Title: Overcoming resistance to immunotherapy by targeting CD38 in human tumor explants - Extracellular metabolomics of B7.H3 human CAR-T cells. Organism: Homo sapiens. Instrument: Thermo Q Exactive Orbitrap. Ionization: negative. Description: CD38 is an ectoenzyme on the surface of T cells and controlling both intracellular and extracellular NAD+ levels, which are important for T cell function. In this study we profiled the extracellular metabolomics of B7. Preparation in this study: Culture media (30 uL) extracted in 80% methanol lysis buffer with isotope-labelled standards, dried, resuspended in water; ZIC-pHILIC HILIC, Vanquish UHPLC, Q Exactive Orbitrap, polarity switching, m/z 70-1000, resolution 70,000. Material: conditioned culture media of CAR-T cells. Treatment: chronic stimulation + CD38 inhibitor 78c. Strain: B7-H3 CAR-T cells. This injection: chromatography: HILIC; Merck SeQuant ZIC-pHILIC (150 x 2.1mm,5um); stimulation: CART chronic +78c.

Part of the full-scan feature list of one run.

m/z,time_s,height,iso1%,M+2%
94.980,27,1.5e7,-,-
94.980,38,1.5e7,-,-
94.980,46,1.6e7,-,-
273.126,98,2.2e7,28,-
339.199,99,9.8e6,21,6
283.263,101,2.1e8,19,2
94.980,101,1.8e7,-,-
325.184,102,6.4e7,20,4
279.163,102,4.7e6,13,-
255.232,103,3.2e8,17,1
311.168,103,1.4e8,18,4
298.942,103,3.8e7,5,5
297.152,104,1.1e8,18,4
265.147,104,1.1e7,12,5
281.248,104,4.3e6,19,33
227.201,108,4.6e6,13,-
407.164,108,3.1e6,18,-
277.144,109,3.7e6,17,-
293.175,110,4.9e6,21,-
229.053,111,3.1e6,14,-
215.038,112,5.9e6,11,5
365.117,113,6.3e6,18,-
367.064,116,7.6e6,24,-
171.139,116,5.6e6,-,-
165.040,117,7.7e6,-,-
201.022,118,1.5e7,9,5
157.123,118,1.5e7,10,-
498.288,118,7.1e6,33,-
281.059,118,5.0e6,23,-
355.073,118,4.8e6,-,-
249.031,118,3.1e6,-,-
192.048,120,1.6e9,11,5
333.091,120,1.4e9,18,4
289.101,120,3.6e8,16,4
667.190,120,1.7e8,40,11
117.034,120,2.0e7,7,-
230.996,120,1.5e7,9,19
689.174,120,1.1e7,42,17
171.059,120,1.1e7,12,-
248.989,120,1.1e7,9,12
193.048,120,8.4e6,-,-
158.061,120,8.4e6,15,-
143.107,120,6.6e6,-,-
74.135,120,5.5e6,-,-
74.133,120,4.3e6,-,-
74.007,121,1.1e7,-,-
114.038,121,3.3e6,-,-
417.073,124,5.8e6,-,-
641.211,125,1.1e7,37,11
351.033,125,4.8e6,-,-
277.017,125,3.4e6,-,-
307.112,126,6.2e7,16,4
229.134,126,4.5e6,16,-
217.017,126,3.9e6,-,-
197.081,126,3.1e6,12,-
448.306,127,5.6e6,29,5
187.007,129,1.1e8,7,5
94.980,129,1.9e7,-,-
129.092,129,1.2e7,6,-
425.138,129,6.2e6,21,-
350.118,132,3.6e7,17,4
526.164,132,2.2e7,34,3
289.118,132,6.8e6,18,-
272.140,132,6.2e6,17,-
262.578,132,5.8e6,27,-
255.113,132,5.5e6,17,-
680.197,132,4.5e6,35,9
372.156,132,4.3e6,20,-
714.181,132,3.6e6,39,-
153.022,133,6.0e7,4,5
452.095,133,6.3e6,21,9
182.045,137,5.4e6,9,-
129.055,141,1.2e8,7,1
135.056,141,6.2e7,8,-
237.051,141,6.3e6,11,-
165.067,141,5.8e6,9,-
203.002,145,2.0e7,7,4
136.059,148,4.5e6,5,-
121.040,148,3.1e6,6,-
172.991,150,1.5e7,6,5
91.022,155,6.8e6,3,4
94.980,161,1.8e7,-,-
371.059,163,2.2e7,21,4
193.069,163,4.4e6,3,-
192.066,166,3.9e7,-,-
155.035,170,3.9e6,9,-
513.154,171,4.4e6,26,3
115.040,172,1.2e7,6,-
188.986,176,2.1e7,6,4
126.002,178,1.2e7,5,4
169.991,179,5.9e6,6,4
121.029,180,1.5e7,-,-
101.061,180,8.1e6,6,-
134.061,180,3.1e6,-,-
178.051,183,6.1e7,10,1
121.040,183,1.2e7,7,1
227.019,183,3.0e6,12,-
121.029,187,2.4e7,9,-
375.030,191,4.9e6,23,4
353.048,192,2.9e8,22,4
